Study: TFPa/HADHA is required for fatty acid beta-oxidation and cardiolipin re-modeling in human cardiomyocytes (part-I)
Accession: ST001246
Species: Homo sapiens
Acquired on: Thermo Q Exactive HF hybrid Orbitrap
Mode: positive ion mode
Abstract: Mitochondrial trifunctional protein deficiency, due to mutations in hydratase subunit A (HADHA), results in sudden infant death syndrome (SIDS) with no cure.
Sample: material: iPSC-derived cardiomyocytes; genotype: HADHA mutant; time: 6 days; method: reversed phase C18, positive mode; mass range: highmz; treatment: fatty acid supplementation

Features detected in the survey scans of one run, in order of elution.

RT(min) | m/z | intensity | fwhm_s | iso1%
4.46 | 1612.0264 | 3.4e4 | 4 | -
4.46 | 1251.7691 | 4.2e4 | 3 | 81
4.46 | 1278.7642 | 3.8e4 | 4 | -
4.47 | 1510.0858 | 8.5e4 | 3 | -
4.47 | 1254.7838 | 7.7e4 | 3 | -
4.47 | 1709.0551 | 6.0e4 | 3 | 84
4.47 | 1668.0625 | 5.6e4 | 3 | 66
4.47 | 1500.1238 | 4.7e4 | 2 | 54
4.47 | 1637.0452 | 4.2e4 | 3 | 124
4.47 | 1647.0557 | 3.6e4 | 3 | 102
4.47 | 1547.1236 | 3.6e4 | 1 | 86
4.47 | 1619.0472 | 3.5e4 | 2 | 101
4.47 | 1733.9950 | 3.5e4 | 3 | -
4.47 | 1657.0352 | 3.5e4 | 3 | 84
4.47 | 1683.0425 | 3.4e4 | 1 | -
4.47 | 1522.1053 | 8.6e4 | 2 | 52
4.47 | 1687.0846 | 8.0e4 | 3 | 71
4.47 | 1512.0980 | 6.1e4 | 4 | 76
4.47 | 1222.8008 | 4.5e4 | 2 | 108
4.47 | 1660.0502 | 4.3e4 | 3 | -
4.47 | 1239.2694 | 3.6e4 | 3 | 95
4.47 | 1250.2708 | 3.5e4 | 3 | -
4.47 | 1272.7788 | 3.4e4 | 3 | 103
4.47 | 1743.9991 | 3.3e4 | 2 | -
4.47 | 1532.0682 | 8.4e4 | 3 | -
4.47 | 1640.0544 | 7.6e4 | 3 | 91
4.47 | 1616.0499 | 4.6e4 | 4 | 108
4.47 | 1598.0532 | 3.9e4 | 3 | -
4.47 | 1391.5297 | 3.9e4 | 3 | -
4.47 | 1263.7800 | 3.4e4 | 3 | 124
4.47 | 1608.1042 | 2.9e5 | 2 | 94
4.47 | 1558.0863 | 2.4e5 | 3 | 101
4.47 | 1255.7908 | 5.2e4 | 3 | 52
4.47 | 1205.3230 | 4.8e4 | 2 | 134
4.47 | 1252.2820 | 4.5e4 | 3 | 79
4.47 | 1666.0689 | 4.2e4 | 2 | 127
4.47 | 1662.0641 | 4.1e4 | 4 | -
4.47 | 1727.0353 | 3.6e4 | 3 | 89
4.47 | 1696.0204 | 3.6e4 | 2 | -
4.48 | 1586.1199 | 4.1e5 | 2 | 94
4.48 | 1536.1038 | 2.7e5 | 3 | 95
4.48 | 1511.0890 | 7.8e4 | 3 | -
4.48 | 1685.0693 | 7.6e4 | 3 | 101
4.48 | 1612.1240 | 6.7e4 | 2 | 90
4.48 | 1626.0809 | 6.3e4 | 3 | -
4.48 | 1634.1062 | 4.4e4 | 3 | 84
4.48 | 1583.5905 | 4.0e4 | 2 | 62
4.48 | 1680.1552 | 3.9e4 | 2 | 123
4.48 | 1736.9735 | 3.9e4 | 3 | 92
4.48 | 1700.0082 | 3.8e4 | 3 | -
4.48 | 1702.0249 | 3.7e4 | 4 | 84
4.48 | 1721.0040 | 3.7e4 | 2 | -
4.48 | 1698.0083 | 3.6e4 | 3 | -
4.48 | 1655.0345 | 3.6e4 | 5 | -
4.48 | 1590.0298 | 3.5e4 | 3 | -
4.48 | 1684.0469 | 3.4e4 | 4 | -
4.48 | 1734.9615 | 3.3e4 | 4 | -
4.48 | 1663.0820 | 9.1e4 | 3 | 92
4.48 | 1623.0646 | 8.7e4 | 3 | -
4.48 | 1649.0849 | 6.1e4 | 3 | -
4.48 | 1644.0564 | 4.0e4 | 4 | 102
4.48 | 1591.0593 | 3.4e4 | 4 | -
4.48 | 1541.0320 | 3.4e4 | 2 | 58
4.48 | 1725.0127 | 3.3e4 | 4 | -
4.49 | 1628.0876 | 4.8e4 | 1 | -
4.49 | 1605.0874 | 3.8e4 | 2 | -
4.49 | 1808.9691 | 3.7e4 | 1 | -
4.49 | 1674.0145 | 3.7e4 | 1 | -
4.49 | 1251.2758 | 3.5e4 | 3 | -
4.49 | 1781.9676 | 3.4e4 | 2 | 77
4.49 | 1743.0097 | 4.0e4 | 3 | -
4.49 | 1624.0697 | 9.4e4 | 3 | 72
4.49 | 1717.9862 | 3.4e4 | 3 | 89
4.49 | 1795.9444 | 3.4e4 | 4 | -
4.49 | 1743.9777 | 3.3e4 | 1 | 78
4.49 | 1602.0862 | 9.7e4 | 3 | -
4.49 | 1628.1054 | 6.7e4 | 2 | 52
4.49 | 1650.0836 | 6.3e4 | 3 | 51
4.49 | 1571.0298 | 4.4e4 | 4 | 91
4.49 | 1621.0505 | 3.9e4 | 4 | 84
4.49 | 1651.0728 | 3.9e4 | 4 | -
4.50 | 1573.0426 | 9.3e4 | 2 | 83
4.50 | 1599.0624 | 8.7e4 | 5 | 86
4.50 | 1551.0594 | 8.3e4 | 3 | 78
4.50 | 1627.0976 | 7.7e4 | 4 | -
4.50 | 1549.0414 | 7.1e4 | 4 | 76
4.50 | 1592.0509 | 3.6e4 | 4 | 81
4.50 | 1530.0812 | 3.4e4 | 2 | -
4.51 | 1527.0603 | 5.1e4 | 4 | 87
4.55 | 1610.1243 | 5.1e4 | 2 | 110
4.55 | 1588.1397 | 1.1e5 | 4 | -
4.55 | 1227.7227 | 7.3e4 | 2 | -
4.55 | 1715.1128 | 5.6e4 | 2 | 69
4.55 | 1692.1227 | 4.1e4 | 1 | 82
4.55 | 1691.0983 | 3.8e4 | 1 | -
4.55 | 1283.6760 | 3.8e4 | 2 | 69
4.55 | 1713.0940 | 3.7e4 | 2 | 89
4.56 | 1225.7186 | 2.5e5 | 3 | 75
4.56 | 1219.7022 | 4.7e4 | 3 | 65
4.57 | 1251.7570 | 3.2e5 | 2 | 66
4.57 | 1729.0641 | 6.3e4 | 2 | -
4.57 | 1691.0922 | 4.4e4 | 1 | -
4.57 | 1658.0743 | 3.4e4 | 3 | -
4.57 | 1231.7830 | 3.3e4 | 2 | 57
4.57 | 1706.0775 | 8.0e4 | 2 | 94
4.58 | 1684.0951 | 9.9e4 | 2 | 95
4.58 | 1625.0819 | 9.4e4 | 2 | 104
4.58 | 1229.7750 | 6.5e4 | 2 | 84
4.58 | 1728.0615 | 5.6e4 | 2 | -
4.58 | 1659.0508 | 4.6e4 | 2 | 88
4.58 | 1579.0951 | 3.2e5 | 2 | 86
4.58 | 1594.0543 | 3.1e5 | 2 | 96
4.58 | 1601.0775 | 2.1e5 | 2 | 93
4.58 | 1978.2789 | 4.8e4 | 2 | 122
4.58 | 1675.9960 | 4.5e4 | 1 | 72
4.58 | 1669.0927 | 4.1e4 | 1 | -
4.58 | 1615.0289 | 3.4e4 | 1 | -
4.58 | 1557.1149 | 2.4e5 | 2 | 101
4.58 | 1616.0363 | 2.4e5 | 1 | 98
4.58 | 1610.0164 | 7.0e4 | 1 | -
4.58 | 1591.0450 | 4.6e4 | 1 | -
4.58 | 1612.0076 | 4.0e4 | 1 | -
4.58 | 1673.9962 | 3.5e4 | 2 | -
4.59 | 1550.0932 | 3.4e5 | 3 | 93
4.59 | 1527.0585 | 3.0e5 | 2 | 104
4.59 | 1553.0790 | 2.9e5 | 2 | 76
4.59 | 1522.5818 | 2.7e5 | 2 | 63
4.59 | 1549.0453 | 1.7e5 | 2 | -
4.59 | 1511.5888 | 1.6e5 | 2 | -
4.59 | 1570.0634 | 1.2e5 | 2 | -
4.59 | 1530.0667 | 1.1e5 | 2 | -
4.59 | 1561.0649 | 1.0e5 | 2 | -
4.59 | 1920.8404 | 1.0e5 | 1 | -
4.59 | 1546.0666 | 1.0e5 | 2 | 78
4.59 | 1543.0625 | 8.8e4 | 2 | 121
4.59 | 1567.1093 | 8.0e4 | 2 | -
4.59 | 1528.5802 | 7.2e4 | 2 | 258
4.60 | 1505.0800 | 3.8e5 | 2 | 86
4.60 | 1516.0591 | 2.6e5 | 2 | 87
4.60 | 1873.8694 | 2.2e5 | 2 | -
4.60 | 1472.1032 | 2.2e5 | 5 | 139
4.60 | 1852.8807 | 1.8e5 | 2 | 113
4.60 | 1533.1044 | 1.7e5 | 2 | -
4.60 | 1421.1041 | 1.6e5 | 4 | 99
4.60 | 1875.3738 | 1.5e5 | 1 | -
4.60 | 1521.0821 | 1.5e5 | 2 | -
4.60 | 1862.8764 | 1.4e5 | 4 | 110
4.60 | 1489.5884 | 1.3e5 | 3 | -
4.60 | 1505.5800 | 1.2e5 | 2 | 267
4.60 | 1501.5885 | 1.1e5 | 3 | 123
4.60 | 1499.0772 | 1.1e5 | 1 | -
4.60 | 1541.0589 | 1.0e5 | 2 | -
4.60 | 1850.8714 | 9.0e4 | 4 | 121
4.60 | 1860.8791 | 8.1e4 | 2 | -
4.60 | 1878.8669 | 7.7e4 | 6 | -
4.60 | 1866.3643 | 7.5e4 | 4 | -
4.61 | 1464.1204 | 4.1e5 | 4 | 155
4.61 | 1441.0715 | 4.1e5 | 3 | -
4.61 | 1815.8953 | 3.7e5 | 3 | 132
4.61 | 1823.8811 | 2.0e5 | 4 | 125
4.61 | 1480.5821 | 1.7e5 | 2 | -
4.61 | 1820.3790 | 1.7e5 | 4 | -
4.61 | 1491.5964 | 1.4e5 | 3 | -
4.61 | 1694.6341 | 1.3e5 | 1 | -
4.61 | 1875.8776 | 1.3e5 | 5 | 55
4.61 | 1928.8262 | 1.2e5 | 4 | 43
4.61 | 1830.8807 | 1.1e5 | 4 | 129
4.61 | 1825.8854 | 1.1e5 | 4 | 330
4.61 | 1838.3660 | 9.6e4 | 4 | -
4.61 | 1846.8720 | 7.9e4 | 4 | -
4.61 | 1980.8001 | 7.8e4 | 3 | -
4.61 | 1662.6469 | 7.4e4 | 3 | -
4.62 | 1462.6062 | 2.2e5 | 3 | 66
4.62 | 1804.3960 | 1.8e5 | 2 | 186
4.62 | 1813.8900 | 1.6e5 | 4 | -
4.62 | 1833.8786 | 1.5e5 | 3 | -
4.62 | 1461.5996 | 1.4e5 | 3 | -
4.62 | 1559.1473 | 1.3e5 | 2 | -
4.62 | 1467.6097 | 1.2e5 | 4 | -
4.62 | 1841.8864 | 1.1e5 | 5 | 112
4.62 | 1818.3839 | 1.0e5 | 3 | 164
4.62 | 1768.4150 | 4.4e5 | 3 | 213
4.62 | 1497.1304 | 4.3e5 | 4 | 67
4.62 | 1406.9810 | 3.6e5 | 3 | -
4.62 | 1810.8880 | 2.7e5 | 4 | 68
4.62 | 1819.8858 | 2.6e5 | 3 | 60
4.62 | 1663.3172 | 2.2e5 | 3 | -
4.62 | 1591.1388 | 1.8e5 | 8 | -
4.62 | 1841.3808 | 1.7e5 | 3 | -
4.62 | 1814.3852 | 1.7e5 | 3 | -
4.62 | 1811.3858 | 1.6e5 | 4 | 118
4.62 | 1776.3936 | 1.4e5 | 3 | 298
4.62 | 1845.3739 | 1.1e5 | 3 | 121
4.63 | 1757.4224 | 3.2e5 | 3 | 215
4.63 | 1897.8369 | 2.9e5 | 3 | -
4.63 | 1441.6046 | 2.7e5 | 3 | 211
4.63 | 1897.5087 | 2.0e5 | 3 | -
4.63 | 1792.8936 | 2.0e5 | 3 | 116
4.63 | 1407.4065 | 1.9e5 | 3 | -
4.63 | 1897.1703 | 1.8e5 | 2 | 94
